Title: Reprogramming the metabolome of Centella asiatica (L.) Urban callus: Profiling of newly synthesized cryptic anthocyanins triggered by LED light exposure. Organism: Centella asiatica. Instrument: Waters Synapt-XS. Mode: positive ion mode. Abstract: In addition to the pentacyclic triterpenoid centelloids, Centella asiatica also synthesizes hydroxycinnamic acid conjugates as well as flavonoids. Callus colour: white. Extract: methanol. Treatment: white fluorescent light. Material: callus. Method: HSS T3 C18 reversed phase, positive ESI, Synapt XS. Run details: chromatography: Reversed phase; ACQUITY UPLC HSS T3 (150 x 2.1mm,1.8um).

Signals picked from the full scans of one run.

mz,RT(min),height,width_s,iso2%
181.102,6.61,1.1e3,6,-
357.189,6.62,2.1e3,10,-
261.114,6.62,1.9e3,5,-
261.146,6.64,2.7e3,3,-
228.155,6.67,1.2e3,3,-
428.179,6.71,1.3e3,9,-
408.164,6.71,5.3e4,3,2
474.148,6.78,1.4e3,4,-
356.186,6.83,3.0e3,7,-
321.146,6.83,2.9e3,7,-
195.130,6.83,2.0e3,3,-
361.142,6.84,4.8e3,5,-
303.133,6.84,5.2e3,6,4
231.070,6.84,1.1e3,7,-
392.137,6.86,1.7e3,3,8
298.123,6.86,5.4e3,2,5
502.240,6.87,1.4e3,3,-
237.144,6.87,2.8e3,3,-
261.167,6.91,3.5e3,4,-
283.190,6.92,2.4e3,3,-
265.178,6.92,1.8e3,3,-
330.195,6.92,1.0e3,9,-
399.125,6.98,1.2e3,7,10
660.229,6.99,9.6e2,2,-
394.169,7.00,3.0e3,6,-
359.128,7.00,1.0e3,4,-
341.115,7.01,8.2e2,5,-
231.190,7.04,9.4e2,3,-
419.155,7.05,8.1e2,4,-
441.139,7.06,1.7e3,4,-
436.183,7.06,1.3e3,4,-
660.229,7.10,1.8e3,3,-
502.240,7.10,2.1e3,3,10
190.067,7.11,1.9e3,4,-
414.140,7.11,9.3e2,5,-
326.173,7.11,8.2e2,4,-
325.120,7.15,2.8e3,23,-
287.117,7.17,9.2e2,2,-
426.236,7.18,3.3e3,3,-
447.179,7.19,1.4e3,3,-
413.178,7.19,9.7e2,3,-
697.223,7.21,4.1e3,5,6
394.169,7.21,8.6e2,5,-
399.125,7.21,8.8e2,5,-
361.171,7.23,2.8e3,2,4
217.117,7.23,2.9e3,3,-
279.119,7.24,1.3e3,14,-
401.143,7.24,1.0e3,5,-
229.138,7.25,1.9e3,4,-
350.202,7.26,3.0e3,3,-
259.130,7.27,1.1e3,3,-
295.155,7.28,4.1e3,4,5
213.142,7.29,8.8e2,4,-
195.130,7.31,2.6e3,3,-
382.230,7.32,1.0e3,3,-
180.118,7.32,1.0e3,3,-
303.112,7.34,2.0e3,3,-
465.180,7.35,1.1e3,3,-
261.146,7.35,5.1e3,3,-
358.147,7.36,8.7e2,5,-
231.070,7.38,8.7e2,4,-
331.129,7.40,1.0e3,3,-
326.172,7.41,1.5e3,4,-
331.156,7.43,1.4e3,2,-
287.080,7.44,3.3e3,4,6
449.149,7.44,4.7e4,5,3
371.297,7.46,1.0e3,2,-
163.053,7.47,7.5e3,4,-
355.134,7.47,3.8e4,4,3
377.117,7.47,1.1e3,5,-
401.141,7.53,3.8e3,4,5
396.185,7.53,2.8e3,4,-
261.146,7.55,1.2e4,3,2
302.176,7.56,2.2e3,3,-
280.107,7.57,5.3e3,3,-
391.121,7.57,9.0e2,4,-
302.234,7.59,8.9e2,2,-
213.143,7.60,1.4e3,3,-
279.160,7.60,1.3e3,1,-
195.131,7.60,8.8e2,3,-
231.133,7.61,2.3e3,3,-
279.163,7.61,1.2e3,2,-
586.210,7.64,1.1e3,2,13
279.118,7.67,1.2e3,20,-
388.221,7.68,1.4e3,3,5
265.178,7.68,1.2e3,2,-
217.174,7.68,9.4e2,2,-
467.157,7.68,8.9e2,3,-
433.162,7.69,1.1e3,3,-
229.175,7.70,5.3e3,3,-
509.222,7.71,3.9e3,3,5
163.054,7.73,8.3e2,3,-
197.147,7.74,1.1e4,2,-
396.185,7.74,8.6e2,5,-
398.143,7.74,8.1e2,7,-
177.071,7.75,1.2e3,6,-
363.103,7.76,1.1e3,6,-
195.083,7.76,8.4e2,7,-
243.155,7.76,2.2e3,3,-
339.196,7.77,3.4e3,3,-
364.156,7.77,1.3e3,4,-
441.274,7.77,1.2e3,18,-
312.219,7.77,8.2e2,3,-
326.174,7.77,1.9e3,2,4
391.242,7.77,1.3e3,2,-
433.154,7.79,2.5e3,4,-
367.192,7.79,1.2e3,4,-
389.175,7.79,8.8e2,3,-
516.258,7.80,9.8e2,3,-
349.181,7.81,9.6e2,2,-
229.175,7.81,2.5e3,2,-
502.258,7.82,8.5e2,3,-
227.159,7.84,1.2e3,2,-
302.140,7.85,1.0e3,3,-
516.263,7.85,9.4e2,3,-
197.146,7.86,1.7e4,2,-
243.155,7.88,2.0e3,3,-
713.220,7.92,2.0e3,3,-
537.164,7.92,8.2e2,8,-
553.168,7.93,6.4e3,3,-
277.143,7.95,8.2e2,3,-
229.120,7.96,2.6e3,3,-
516.258,7.96,9.4e2,2,-
231.133,7.97,9.0e2,3,-
463.166,7.98,4.3e3,5,-
410.145,7.98,1.1e3,3,-
447.180,8.01,6.7e3,2,-
227.159,8.01,6.2e3,2,2
365.166,8.05,1.0e3,3,-
272.138,8.05,8.4e2,2,-
263.161,8.08,1.0e3,2,-
447.180,8.10,4.1e3,2,5
516.258,8.12,1.7e3,2,-
535.416,8.13,8.3e2,3,-
287.081,8.14,2.2e3,5,-
535.157,8.15,3.4e5,5,3
310.120,8.15,2.1e3,3,-
553.169,8.15,1.7e3,8,11
245.208,8.22,2.3e3,2,-
429.142,8.23,1.8e3,3,7
411.129,8.23,1.0e3,3,-
425.240,8.24,1.0e3,2,6
229.121,8.24,2.5e3,2,-
181.113,8.24,1.1e3,2,-
559.160,8.26,3.5e3,2,7
445.202,8.27,2.3e3,2,-
423.217,8.28,5.2e3,2,-
293.143,8.28,2.0e3,3,-
281.175,8.29,1.5e3,3,-
447.182,8.29,2.5e3,3,-
337.122,8.30,5.0e3,3,-
163.053,8.30,9.3e2,3,-
476.220,8.30,2.4e3,2,-
193.103,8.31,3.1e3,2,-
481.175,8.31,2.4e3,3,-
305.130,8.32,2.0e3,2,-
166.101,8.32,1.3e3,3,-
425.238,8.32,1.1e3,3,-
446.206,8.37,2.3e3,3,-
451.162,8.37,2.1e3,3,-
163.091,8.38,1.3e3,3,-
411.164,8.38,9.0e2,1,-
549.174,8.40,1.2e3,4,-
519.160,8.45,1.2e4,4,5
537.172,8.45,1.8e3,3,9
384.127,8.47,2.2e3,3,-
181.066,8.48,2.1e3,3,-
163.054,8.48,1.3e3,4,-
209.148,8.50,2.5e3,2,-
462.203,8.50,1.0e3,3,12
183.109,8.52,8.8e2,2,-
579.187,8.54,2.3e3,12,-
480.211,8.57,1.4e3,2,13
636.196,8.58,3.2e3,3,12
470.202,8.58,8.6e2,2,18
549.174,8.61,3.1e4,5,5
340.190,8.61,2.8e3,3,-
345.146,8.61,2.0e3,2,-
231.070,8.61,1.2e3,3,-
386.143,8.61,1.1e3,3,-
605.242,8.62,2.1e3,2,-
355.134,8.62,1.2e3,3,-
179.086,8.62,9.7e2,3,-
395.131,8.62,9.0e2,3,-
209.148,8.63,3.7e3,4,-
197.099,8.63,1.3e3,3,-
454.269,8.63,2.3e3,2,-
459.225,8.64,2.0e3,3,6
186.073,8.66,8.9e2,4,-
369.151,8.66,3.7e4,3,3
177.071,8.66,1.0e4,3,-
759.279,8.66,1.4e3,2,-
316.252,8.66,9.4e3,2,2
722.204,8.66,1.2e3,3,-
480.212,8.67,4.2e3,3,9
391.135,8.67,2.2e3,3,6
470.202,8.69,1.7e3,2,-
636.196,8.70,2.6e3,3,12
413.176,8.71,3.1e3,2,-
506.232,8.71,1.7e3,3,-
511.188,8.71,1.1e3,3,-
595.256,8.71,9.8e2,2,-
822.278,8.72,2.8e3,5,13
347.182,8.72,1.1e3,1,-
279.194,8.76,2.7e3,3,-
227.159,8.77,9.1e2,3,-
529.250,8.77,1.7e3,2,-
480.210,8.78,1.8e3,2,-
413.175,8.82,1.5e4,2,6
537.172,8.85,1.6e3,2,8
338.238,8.85,8.1e2,3,-
482.228,8.86,1.1e3,2,-
211.163,8.86,2.9e3,2,-
352.191,8.87,2.1e3,3,-
357.148,8.88,1.8e3,3,-
443.190,8.88,1.1e3,3,14
722.204,8.93,4.3e3,3,10
455.160,8.95,1.3e3,4,6
451.163,8.96,1.0e3,3,-
163.091,8.96,2.1e3,3,-
446.206,8.96,1.2e3,3,9
567.188,8.98,2.3e3,3,9
679.248,8.98,9.2e2,3,12
446.147,9.01,9.4e2,3,-
424.162,9.02,1.9e3,2,7
535.157,9.03,1.2e3,23,-
908.287,9.04,4.0e3,4,15
211.164,9.05,7.5e3,3,-
252.194,9.05,8.6e2,3,-
722.206,9.06,3.5e3,3,13
374.178,9.09,1.6e3,2,-
475.226,9.09,9.9e2,2,-
479.126,9.10,7.8e4,3,3
303.078,9.10,2.0e4,2,2
372.226,9.14,1.2e3,3,-
465.145,9.17,5.8e3,2,4
393.113,9.20,1.3e3,3,-
388.159,9.20,1.3e3,3,-
393.116,9.21,1.6e3,3,-
249.135,9.22,1.9e3,2,-
650.213,9.25,2.4e3,3,15
211.164,9.28,1.1e4,2,2
252.194,9.28,1.0e3,2,-
836.297,9.29,1.6e3,3,18
245.150,9.32,6.5e3,2,-
243.135,9.35,6.7e3,3,-
215.139,9.35,9.8e2,3,-
261.147,9.35,3.7e3,3,-
551.156,9.35,6.7e4,3,3
303.077,9.36,5.9e3,3,-
517.182,9.36,5.8e3,3,6
499.168,9.36,2.4e3,3,8
693.298,9.37,8.3e2,3,-
354.209,9.39,9.2e2,2,-
195.084,9.40,1.2e4,3,-
177.072,9.40,5.9e3,3,-
357.164,9.40,1.1e3,2,37
236.115,9.40,1.0e3,3,-
534.341,9.40,9.4e2,7,-
398.146,9.40,6.8e3,3,3
403.100,9.40,2.6e3,3,-
603.190,9.45,2.6e3,2,-
249.135,9.45,1.8e3,2,-
499.170,9.50,5.3e4,3,3
517.182,9.50,3.8e4,3,3
163.054,9.50,1.9e3,5,-
249.135,9.51,1.4e3,3,-
686.327,9.51,1.4e3,2,13
303.078,9.51,1.1e3,3,-
691.285,9.52,1.2e3,2,-
551.154,9.52,2.2e3,3,-
736.221,9.52,9.6e2,5,17
603.190,9.53,6.2e3,3,7
423.131,9.53,8.2e3,3,4
585.178,9.53,5.1e3,3,6
665.269,9.54,4.8e3,3,8
417.192,9.54,1.4e3,3,-
463.129,9.55,4.2e3,2,5
354.209,9.56,4.7e3,2,3
287.082,9.56,1.5e3,2,-
231.071,9.56,1.4e3,3,-
359.163,9.56,4.6e3,2,4
386.264,9.57,1.1e3,2,-
319.168,9.57,8.2e2,3,-
249.135,9.61,2.4e3,2,-
245.150,9.62,1.2e4,2,-
286.182,9.62,9.7e2,2,-
480.290,9.63,1.3e3,3,-
619.259,9.64,1.8e3,3,-
537.172,9.64,1.0e3,3,-
589.247,9.65,1.3e3,3,9
507.207,9.65,1.5e3,3,-
669.304,9.72,1.1e3,3,-
517.182,9.72,7.8e3,3,5
249.135,9.72,4.4e3,3,-
499.169,9.72,3.1e3,3,5
686.329,9.72,2.0e3,3,7
691.284,9.72,2.4e3,3,-
163.054,9.72,1.7e3,3,-
497.213,9.72,1.0e3,2,-
493.143,9.75,2.1e4,2,4
317.095,9.75,7.5e3,1,3
479.162,9.75,4.1e3,2,-
388.196,9.76,2.3e3,3,-
533.251,9.78,6.1e3,3,6
355.187,9.78,1.5e3,2,-
750.346,9.78,1.3e3,3,14
720.334,9.79,1.8e3,2,15
503.238,9.81,1.5e3,2,8
441.143,9.82,2.7e3,4,-
1205.373,9.82,7.1e3,3,-
603.190,9.82,6.8e3,4,-
535.159,9.82,9.0e3,3,5
423.131,9.82,3.5e3,3,-
585.177,9.82,1.8e3,3,-
287.081,9.82,1.2e3,3,-
1206.378,9.83,4.2e3,3,9
604.194,9.83,2.0e3,4,-
163.054,9.83,6.3e3,3,-
181.066,9.84,3.3e3,3,-
585.169,9.84,1.3e3,2,11
585.190,9.84,1.2e3,2,-
436.258,9.84,1.1e4,4,3
720.335,9.86,8.9e2,4,-
383.205,9.88,1.1e3,3,-
401.214,9.88,1.3e3,3,-
249.084,9.88,1.0e3,2,-
441.213,9.88,1.3e4,3,3
231.071,9.88,9.4e2,2,-
750.347,9.88,8.8e2,2,-
457.190,9.88,8.7e2,3,14
249.135,9.90,9.5e2,4,-
401.201,9.90,1.4e3,2,7
489.280,9.91,1.3e3,3,-
690.321,9.95,8.9e2,3,-
436.257,9.97,1.8e3,2,5
565.173,9.99,6.2e4,2,4
317.095,9.99,4.9e3,2,-
587.157,10.00,1.1e3,3,-
483.170,10.00,1.0e3,2,10
501.186,10.00,8.6e2,2,8
355.186,10.06,3.7e3,2,5
654.301,10.06,1.5e3,2,-
619.259,10.07,1.4e4,2,6
654.297,10.07,1.4e3,3,-
513.186,10.07,2.4e3,3,7
177.071,10.07,1.2e3,3,-
531.199,10.07,6.1e3,3,7
503.260,10.07,1.1e3,2,-
317.094,10.08,8.4e2,2,-
589.246,10.09,6.3e3,3,6
325.175,10.09,9.4e2,3,-
375.215,10.11,1.1e3,3,-
423.131,10.13,9.2e2,2,-
690.276,10.14,9.8e2,3,-
684.314,10.15,3.4e3,2,9
443.229,10.15,1.3e3,3,-
265.131,10.15,1.2e3,2,-
419.209,10.15,1.5e3,2,-
401.196,10.16,6.1e3,3,-
689.268,10.16,3.0e3,3,-
438.273,10.16,1.4e3,3,-
521.177,10.16,2.7e3,2,-
425.279,10.16,2.3e3,2,5
617.207,10.17,2.2e3,3,-
437.148,10.19,4.2e3,3,4
599.195,10.19,2.2e3,3,-
916.425,10.23,1.2e3,2,-
531.201,10.24,2.9e4,3,4
513.187,10.24,4.6e4,3,3
177.072,10.25,1.8e3,7,-
599.195,10.26,4.0e3,2,5
617.208,10.27,5.1e3,3,8
481.158,10.27,1.8e3,3,8
423.131,10.27,6.0e3,3,-
163.055,10.27,1.1e3,4,-
748.333,10.28,1.4e3,2,-
718.321,10.31,1.3e3,2,-
565.171,10.32,1.3e3,3,-
551.191,10.33,4.5e3,2,9
481.157,10.35,9.3e3,3,4
499.169,10.36,1.2e3,3,12
587.230,10.38,3.7e3,2,-
339.153,10.38,8.3e2,3,-
513.186,10.40,2.3e3,3,-
531.200,10.41,5.5e3,3,5
548.168,10.42,1.1e3,2,-
163.054,10.45,2.3e3,3,-
617.208,10.45,7.9e3,3,6
441.144,10.45,8.4e2,3,-
1233.407,10.46,6.8e3,3,19
177.072,10.46,6.5e3,3,-
634.236,10.46,1.9e3,4,8
195.084,10.46,5.1e3,2,-
423.131,10.46,1.6e3,3,7
437.148,10.46,1.0e3,3,-
599.196,10.47,1.2e3,2,-
249.135,10.51,2.3e3,2,-
405.119,10.57,9.4e3,3,3
585.179,10.57,1.7e3,3,9
